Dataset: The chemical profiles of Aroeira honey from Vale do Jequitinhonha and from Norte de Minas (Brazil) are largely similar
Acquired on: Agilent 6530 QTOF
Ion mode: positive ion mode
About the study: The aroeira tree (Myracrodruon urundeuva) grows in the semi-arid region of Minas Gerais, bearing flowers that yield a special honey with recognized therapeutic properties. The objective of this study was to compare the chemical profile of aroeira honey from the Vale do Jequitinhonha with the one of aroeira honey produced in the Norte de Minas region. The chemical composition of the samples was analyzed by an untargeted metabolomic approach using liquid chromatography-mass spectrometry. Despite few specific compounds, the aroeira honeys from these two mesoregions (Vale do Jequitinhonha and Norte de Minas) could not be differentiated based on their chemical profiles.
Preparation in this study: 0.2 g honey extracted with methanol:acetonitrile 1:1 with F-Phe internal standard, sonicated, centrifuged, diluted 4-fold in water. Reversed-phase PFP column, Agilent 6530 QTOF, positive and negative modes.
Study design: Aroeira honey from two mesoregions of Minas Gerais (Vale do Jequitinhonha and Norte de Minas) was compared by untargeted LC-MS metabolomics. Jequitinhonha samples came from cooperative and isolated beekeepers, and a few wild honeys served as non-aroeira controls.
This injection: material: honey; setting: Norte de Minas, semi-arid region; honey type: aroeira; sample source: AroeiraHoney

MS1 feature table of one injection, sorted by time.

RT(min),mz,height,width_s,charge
11.42,387.048,4.2e3,4,1
11.42,248.072,4.1e3,5,-
11.42,225.011,3.8e3,5,-
11.42,302.988,3.4e3,6,-
11.42,220.021,3.3e3,5,-
11.42,210.963,3.2e3,5,-
11.42,597.306,3.0e3,4,1
11.42,377.081,2.9e3,4,-
11.42,178.995,2.6e3,5,-
11.42,177.988,2.5e3,5,-
11.42,291.072,2.4e3,7,-
11.42,375.071,2.3e3,3,-
11.42,413.174,1.9e3,5,-
11.42,222.016,1.8e3,4,-
11.42,240.989,1.8e3,4,-
11.42,398.112,1.7e3,3,-
11.42,575.086,1.7e3,3,-
11.42,226.013,1.4e3,3,-
11.42,295.109,1.4e3,9,-
11.42,137.089,1.2e3,5,-
11.42,375.140,5.5e3,3,-
11.42,246.039,5.4e3,5,1
11.42,193.114,4.5e3,4,-
11.42,193.011,3.7e3,4,-
11.42,247.125,3.3e3,4,-
11.42,254.108,3.1e3,5,-
11.42,334.135,2.6e3,6,-
11.42,367.140,2.6e3,5,-
11.42,178.992,2.4e3,4,-
11.42,483.164,2.1e3,6,-
11.42,559.112,2.1e3,3,-
11.42,429.153,2.1e3,4,-
11.42,271.081,2.0e3,4,-
11.42,221.060,2.0e3,4,-
11.42,309.096,2.0e3,4,-
11.42,163.001,1.7e3,6,-
11.42,403.124,1.7e3,7,-
11.42,127.033,1.6e3,6,-
11.42,272.998,1.5e3,4,-
11.42,287.140,1.5e3,5,-
11.42,149.091,1.4e3,12,-
11.42,167.060,1.4e3,9,-
11.42,208.999,1.3e3,6,-
11.42,235.087,1.3e3,4,-
11.42,207.132,1.2e3,4,-
11.43,247.081,2.3e3,7,-
11.43,315.150,2.0e3,6,-
11.43,107.043,1.8e3,6,-
11.43,303.141,1.7e3,8,-
11.43,287.074,1.7e3,5,-
11.43,198.120,1.7e3,4,-
11.43,369.096,1.6e3,7,-
11.43,320.113,1.4e3,4,-
11.43,397.150,1.4e3,3,-
11.43,281.086,1.3e3,7,-
11.44,361.135,1.5e3,10,-
11.44,123.110,1.4e3,5,-
11.44,417.196,1.2e3,8,-
11.44,135.110,1.2e3,9,-
11.44,250.073,1.2e3,4,-
11.45,206.077,3.0e3,4,-
11.45,263.086,1.7e3,5,-
11.46,493.220,3.8e3,4,-
11.47,118.910,1.9e3,6,-
11.47,279.153,1.8e3,11,-
11.47,159.074,1.5e3,4,-
11.47,205.076,1.5e3,4,-
11.47,352.092,1.3e3,7,-
11.47,109.070,1.2e3,5,-
11.47,159.079,1.3e3,15,-
11.47,339.222,1.2e3,4,-
11.48,129.095,1.9e3,13,-
11.48,268.059,1.7e3,10,-
11.49,218.204,5.3e3,4,-
11.49,144.037,1.5e3,5,-
11.49,151.105,1.4e3,11,-
11.49,350.092,1.2e3,4,-
11.51,118.912,1.6e3,4,-
11.51,230.005,1.5e3,3,-
11.51,167.027,1.3e3,12,-
11.52,283.138,2.2e3,4,-
11.52,458.137,2.2e3,10,-
11.52,128.945,2.0e3,10,-
11.53,512.225,4.1e3,8,1
11.53,172.033,1.3e3,10,-
11.53,308.085,1.3e3,25,-
11.53,291.074,1.4e3,6,-
11.53,477.819,1.4e3,17,-
11.53,348.079,1.4e3,7,-
11.54,163.069,3.1e3,6,-
11.54,377.140,1.4e3,6,-
11.54,317.116,1.2e3,4,-
11.55,384.197,4.0e3,5,2
11.55,171.143,2.8e3,4,-
11.55,235.088,2.3e3,7,-
11.55,331.102,2.1e3,15,-
11.55,309.115,1.6e3,4,-
11.56,296.123,3.6e3,4,-
11.56,397.134,2.2e3,5,-
11.56,235.085,2.0e3,6,-
